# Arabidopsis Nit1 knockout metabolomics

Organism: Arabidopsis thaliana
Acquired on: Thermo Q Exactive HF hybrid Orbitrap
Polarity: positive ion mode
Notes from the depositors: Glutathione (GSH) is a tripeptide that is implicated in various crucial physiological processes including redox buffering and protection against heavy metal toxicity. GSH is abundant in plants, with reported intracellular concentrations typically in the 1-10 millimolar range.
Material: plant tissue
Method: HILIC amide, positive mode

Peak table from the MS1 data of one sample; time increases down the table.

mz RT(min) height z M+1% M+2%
270.1187 4.21 9.8e5 1 11 -
331.0794 4.21 6.5e5 - - -
171.1210 4.21 5.8e5 - - -
327.0117 4.24 3.3e6 1 12 -
311.0378 4.24 7.3e5 1 11 -
184.0642 4.25 1.4e6 - - -
104.1071 4.25 1.3e6 - - -
437.1070 4.26 6.4e5 1 19 -
222.0200 4.26 5.9e5 - - -
318.1551 4.28 2.5e6 - - -
339.0846 4.28 2.5e6 1 16 6
401.1214 4.28 2.1e6 1 16 8
236.1131 4.28 1.8e6 - - -
380.1920 4.28 1.6e6 - - -
385.1474 4.28 1.4e6 1 17 -
425.1577 4.28 1.4e6 1 20 -
257.0424 4.28 1.3e6 1 9 7
381.0952 4.28 1.1e6 1 21 -
226.0843 4.28 1.1e6 - - -
409.1842 4.28 8.8e5 1 17 -
115.0755 4.28 8.0e5 - - -
210.1102 4.28 7.4e5 - - -
241.0685 4.28 5.7e5 - - -
322.0184 4.28 5.6e5 - - -
130.1592 4.29 2.0e6 - - -
88.0758 4.30 3.8e6 - - -
215.0164 4.30 6.1e5 - - -
214.1019 4.31 6.1e5 - - -
163.1330 4.31 2.3e6 - - -
284.0624 4.32 1.1e6 - - -
147.0765 4.32 8.3e5 - - -
301.1397 4.32 8.0e5 1 14 -
191.1028 4.33 8.9e5 1 7 -
156.1021 4.33 7.0e5 1 11 -
299.0896 4.33 6.5e5 1 12 -
360.1657 4.34 1.7e6 1 16 -
84.0445 4.34 1.5e6 1 5 -
243.1229 4.34 9.5e5 1 11 -
160.0759 4.34 8.7e5 1 11 -
193.0862 4.34 8.6e5 1 11 -
225.1123 4.34 8.2e5 1 10 -
163.0755 4.34 7.1e5 1 11 -
350.0939 4.34 7.1e5 - - -
351.1015 4.34 6.4e5 1 16 -
261.1336 4.34 5.5e5 1 16 -
782.5693 4.35 3.9e6 1 43 29
118.0652 4.35 1.9e6 - - -
834.5403 4.37 1.1e6 1 48 -
780.5542 4.38 5.1e6 1 45 -
291.1740 4.38 4.4e6 1 13 4
390.1763 4.38 1.1e6 - - -
89.0598 4.38 5.7e5 - - -
104.1073 4.38 2.0e6 - - -
214.0803 4.38 8.1e5 - - -
778.5388 4.40 4.7e6 1 45 -
756.5544 4.40 4.2e6 1 45 -
758.5696 4.40 4.0e6 1 44 13
268.1394 4.40 3.0e6 - - -
404.2283 4.40 1.6e6 1 20 -
800.5076 4.40 1.4e6 1 49 -
136.0619 4.41 5.2e6 - - -
158.0272 4.41 4.4e6 - - -
291.2361 4.42 3.2e6 1 15 -
130.1592 4.42 2.4e6 - - -
104.1071 4.42 2.2e6 - - -
503.3219 4.42 1.4e6 - - -
798.4923 4.42 1.3e6 1 46 -
289.0688 4.42 1.2e6 1 14 -
92.0370 4.42 1.2e6 - - -
559.2885 4.42 1.1e6 - - -
543.3146 4.42 8.9e5 1 30 -
380.1042 4.42 7.3e5 - - -
214.1020 4.44 6.5e5 - - -
146.0636 4.46 5.3e6 - - -
321.1449 4.46 9.3e5 1 24 -
106.0500 4.46 9.2e5 - - -
118.0652 4.47 2.0e6 - - -
399.1511 4.49 3.0e6 1 17 8
104.1071 4.49 2.7e6 - - -
257.1134 4.49 7.1e5 1 16 -
540.2446 4.50 3.2e6 1 30 6
144.0657 4.50 2.2e6 - - -
104.1071 4.51 3.0e6 - - -
219.1018 4.51 1.1e6 1 15 -
126.0551 4.51 9.7e5 - - -
144.0657 4.53 3.0e6 1 7 -
146.0636 4.54 4.9e6 - - -
104.1071 4.55 3.7e6 - - -
156.1133 4.57 1.7e6 - - -
61.0399 4.57 1.2e6 - - -
318.3006 4.57 7.6e5 1 21 -
136.0619 4.58 2.9e6 - - -
122.0965 4.58 9.6e5 - - -
158.0272 4.59 4.9e6 - - -
163.1330 4.59 2.4e6 - - -
214.1019 4.59 7.0e5 - - -
77.0390 4.59 5.6e5 - - -
146.0635 4.60 5.0e6 - - -
61.0399 4.60 1.3e6 - - -
166.0725 4.60 1.0e6 - - -
